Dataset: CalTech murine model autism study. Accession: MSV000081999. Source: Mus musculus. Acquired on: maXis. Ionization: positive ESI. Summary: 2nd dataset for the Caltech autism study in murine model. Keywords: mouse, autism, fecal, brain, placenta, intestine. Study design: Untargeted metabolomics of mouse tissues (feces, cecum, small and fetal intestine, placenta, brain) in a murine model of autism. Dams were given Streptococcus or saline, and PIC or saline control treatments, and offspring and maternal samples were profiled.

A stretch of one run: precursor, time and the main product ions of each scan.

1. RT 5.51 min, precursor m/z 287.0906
strong (>30%): 147.0419 167.0330 287.0930
medium (5-30%): 85.0278 132.0611 148.1185 152.0061 173.1300 179.0605 202.1129 211.0930 222.8540 227.2388 228.2296 241.1295 253.1297 255.2033 271.1417 278.1421 285.1270
weak (<5%): 148.0357 171.9530 193.0465 207.1199 211.1521 225.0654 226.9973 263.1539 268.2061

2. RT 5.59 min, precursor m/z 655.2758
strong (>30%): 655.2765
medium (5-30%): 596.2625
weak (<5%): 118.0520 125.0919 145.0246 160.1221 170.0516 207.0564 234.7821 272.1003 294.1128 318.2004 323.1089 329.2130 373.1663 408.1709 410.1900 459.0959 464.2219 477.2262 477.3250 478.2352 522.2207 523.2371 537.2488 538.2665 541.6312 594.1437 595.2399 597.2623 598.2548 611.2369 636.2899 642.2097 653.2113 653.4513

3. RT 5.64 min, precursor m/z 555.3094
strong (>30%): 555.3112
medium (5-30%): 83.0216 85.0290 130.0864 203.1803 211.1507 274.1143 333.2052 394.3099 511.2079 529.2202 530.3726 552.3638
weak (<5%): 119.0454 133.1030 147.0749 153.1302 157.0479 175.1408 178.1252 184.1139 195.1319 215.0308 249.1850 254.9793 327.0917 351.2108 436.2843 441.3137 451.9908 473.3133 482.4239 504.0815 511.1364 512.2044 549.3099

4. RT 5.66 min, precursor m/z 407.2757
strong (>30%): 407.2750
medium (5-30%): 95.0858 109.0999 114.0676 129.0701 129.0983 143.0822 145.1015 149.0968 169.1035 171.1150 175.1118 187.1453 189.1322 189.1699 193.1178 203.1796 204.1012 213.1630 221.0531 229.2002 231.1697 234.1861 247.1496 267.1734 293.6844 335.2415 336.2437 341.2033 343.2670 345.1991 353.2522 371.2686 389.2542 405.1228 405.1886

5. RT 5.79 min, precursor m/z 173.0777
strong (>30%): 173.0763
medium (5-30%): 87.0423 88.0718 131.9325 132.9627 149.9393 149.9630 153.9977 155.9766 162.0066

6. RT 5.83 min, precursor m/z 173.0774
strong (>30%): 173.0751
medium (5-30%): 131.0838 137.0944 149.9405 150.0074 151.0800

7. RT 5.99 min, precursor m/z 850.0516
strong (>30%): 807.9951
medium (5-30%): 147.1165 157.0872 159.0894 174.9526 176.0778 198.0805 199.1470 201.1363 225.9216 250.9073 279.1822 283.0918 356.6967 375.1258 414.2481 431.2012 471.9566 524.1536 524.7162 563.9720 590.1388 603.3036 613.2786 675.9860 677.9698 725.3058 747.2583 758.5745 768.9019 790.5040 808.9381 809.0019 823.1255 827.1022 850.0497

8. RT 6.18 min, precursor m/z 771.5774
strong (>30%): 343.2615 361.2740
medium (5-30%): 149.1313 189.1642 215.1773 216.1415 235.1721 261.1807 275.1970 283.2418 325.2524 335.2299 344.2661 357.2755 358.2812 362.2733 375.2869 380.2918 396.3052 757.5823 771.5773
weak (<5%): 215.1448 301.2496 339.2743 379.2870 393.1335 487.2359 632.3066 769.3698

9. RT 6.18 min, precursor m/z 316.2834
strong (>30%): 316.2798
medium (5-30%): 110.0563 149.0680 165.1609 197.0651 215.0740 242.1090 259.0626 263.2377 269.0374 270.1135 274.0167 279.2322 296.2582 297.1976 298.2692 299.2762
weak (<5%): 215.1671 220.0815

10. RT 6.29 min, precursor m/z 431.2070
strong (>30%): 133.0636 297.1342
medium (5-30%): 93.0703 102.0525 105.0709 111.0774 128.0176 135.1185 137.0524 143.0865 149.0950 159.1183 161.1291 168.0771 187.0935 190.1208 215.9521 245.0994 257.1600 259.0323 263.1390 266.1313 270.1733 277.0824 302.1750 305.9518 328.1128 333.1367 337.2055 369.1562 385.1298 390.1808 400.3025 411.3168 411.7322 429.2838

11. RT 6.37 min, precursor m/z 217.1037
strong (>30%): 217.1044
medium (5-30%): 98.9770 129.0983 147.0338 151.9498 173.9821

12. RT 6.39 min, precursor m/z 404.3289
strong (>30%): 331.3112 404.3231
medium (5-30%): 95.0622 111.0403 189.0056 213.1665 330.8601 332.3100 358.3220 359.3149 360.2737 360.3286 402.2477
weak (<5%): 132.9901 151.0715 169.0954 235.1551 275.2457 327.2234 331.1791 333.3153 341.2959 342.2754 346.2119 355.2677 357.0222 361.3319 364.9975 376.6553 380.0364 384.2217 384.3308 387.2198 402.0939

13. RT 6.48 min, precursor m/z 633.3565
strong (>30%): 633.3561
medium (5-30%): 95.0848 226.0452
weak (<5%): 85.0326 107.0845 116.0621 130.0556 144.1041 145.1010 160.0464 184.0755 197.1356 233.1764 249.9643 253.1216 267.1069 268.0988 299.0485 361.0587 403.1719 419.2002 440.1444 461.2260 471.3287 482.1366 482.9905 487.3224 513.2789 529.2584 540.2515 550.2518 591.2837 593.2274 594.2669 598.3065 631.7119

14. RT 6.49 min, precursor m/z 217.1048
strong (>30%): 217.1040
medium (5-30%): 112.9898 119.0009 133.9292 141.1242 181.0180 210.9802

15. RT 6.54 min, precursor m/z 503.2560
strong (>30%): 179.0480
medium (5-30%): 81.0726 83.0892 91.0484 92.0559 105.0665 116.0173 129.0675 130.0792 135.1157 137.0423 141.0706 143.0828 149.0576 149.0939 156.9620 159.1140 161.1327 162.0198 163.0250 171.1152 173.1427 185.1339 189.1325 197.1405 199.1461 207.1306 267.2162 297.1941 351.1016 387.2018 404.1508 410.2187 483.3023 488.2296 500.2832

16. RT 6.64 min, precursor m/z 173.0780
strong (>30%): 173.0778
medium (5-30%): 132.0069 136.0667 155.9711 158.0601
weak (<5%): 90.9045 154.9665

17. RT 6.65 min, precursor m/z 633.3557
strong (>30%): 633.3559
weak (<5%): 84.0837 93.0697 122.0270 130.0503 130.0869 132.0487 145.0618 157.0939 164.0164 164.0379 172.1156 173.1354 183.0620 195.1160 212.0845 215.0424 217.1048 281.2246 299.2659 301.0841 365.2185 410.2406 411.2487 447.2429 503.2536 506.2707 557.2775 589.2954 604.3229 606.2293 610.0054 616.2417 617.3505 631.1469 631.3864

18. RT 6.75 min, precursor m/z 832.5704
strong (>30%): 299.2577 440.2777
medium (5-30%): 300.2619 437.1925 441.2791

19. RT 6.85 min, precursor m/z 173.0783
strong (>30%): 173.0791
medium (5-30%): 87.0442 90.9506 110.9721 131.9251 133.9274 154.9582 155.9695 157.0996

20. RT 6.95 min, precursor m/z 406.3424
strong (>30%): 333.3270 406.3438
medium (5-30%): 360.3380 362.3561
weak (<5%): 148.0750 192.1314 203.0600 214.0948 268.3038 269.0298 280.8190 310.1451 326.3110 331.3229 332.2746 334.3354 335.1467 345.2188 360.7206 361.3389 362.3252 363.3546 375.6728 381.0406 387.1270 404.2564

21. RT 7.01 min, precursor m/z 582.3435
strong (>30%): 146.0595 192.0656
medium (5-30%): 81.0661 95.0810 114.9678 128.0524 145.1050 147.0608 149.0927 173.9744 178.9720 193.0657 199.1500 207.1396 230.0792 239.1760 276.1942 282.9808 285.1256 286.0700 299.1469 342.2021 355.2693 376.2651 435.1823 453.1898 455.2496 471.3718 480.8208 481.9824 486.2421 538.3727 550.3791 561.2854 580.4547
weak (<5%): 185.1299

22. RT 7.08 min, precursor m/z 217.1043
strong (>30%): 217.1011
medium (5-30%): 116.9719 132.9668 144.0562 151.9367 155.9816 158.0132 158.9933 173.9862 191.9740 193.0132 201.1231 205.1286
weak (<5%): 109.0971

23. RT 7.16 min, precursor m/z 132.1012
strong (>30%): 86.0956 132.0987
medium (5-30%): 113.9602

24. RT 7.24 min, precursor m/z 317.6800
strong (>30%): 283.1574 295.1632 306.1709 306.6689
medium (5-30%): 89.0590 159.1181 161.1340 173.1289 196.1250 203.1796 215.1793 219.0176 230.1206 233.1265 234.1432 251.1455 262.1339 266.1678 274.1360 274.3086 276.1565 281.1081 286.1699 295.0670 299.1174 304.1900 307.1717 311.1211 316.1150

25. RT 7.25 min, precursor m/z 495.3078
strong (>30%): 495.3069
medium (5-30%): 155.0089 181.1586 193.0926 209.1030 259.0669 327.2932 337.2710 351.2682 391.1005 399.0399 459.3195 459.3828 489.5359 492.3892 493.2673
weak (<5%): 104.1092 117.9055 131.0824 147.1199 154.9411 184.0700 229.0660 263.1293 269.1449 307.0463 313.2687 422.7386 435.1221 447.3299 452.3103 455.2091 458.3932 474.0476 492.2830 492.7072

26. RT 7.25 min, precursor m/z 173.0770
strong (>30%): 173.0777
medium (5-30%): 90.9010 131.9512 149.9388 150.0091 157.1431 167.9375 167.9542 170.9740

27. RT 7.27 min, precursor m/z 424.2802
strong (>30%): 252.2685 424.2833
medium (5-30%): 93.0716 123.1176 124.9966 133.1618 134.0954 155.0113 165.0904 181.0976 215.0569 269.9901 270.2752 271.2036 272.2134 272.2503 323.1104 331.1497 341.1550 350.2455 350.3053 351.2527 355.0205 371.2592 371.2953 372.2957 381.2375 382.1929 390.7420 406.2724 407.3099 408.2673 411.1571 422.1780 422.3315 422.7126

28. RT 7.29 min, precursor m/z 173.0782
strong (>30%): 173.0789
medium (5-30%): 149.9616 168.0256
weak (<5%): 126.9701 167.9776

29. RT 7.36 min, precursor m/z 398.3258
strong (>30%): 398.3279
medium (5-30%): 85.0266 135.1130 205.1962 244.0459 255.2118 316.0309 336.3301 337.1769 345.2001 361.1154 379.3214 380.3028 381.7038
weak (<5%): 109.1000 127.1085 149.1268 177.1634 186.1323 219.2090 296.3005 297.3002 299.1931 309.2556 326.7614 327.0984 329.2039 338.1962 339.2391 364.3506 374.0894 396.3572

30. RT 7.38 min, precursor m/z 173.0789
strong (>30%): 173.0786
medium (5-30%): 109.9568 131.9343 132.0010 145.0982 148.9748 149.9400 150.0127 154.9677 167.9529
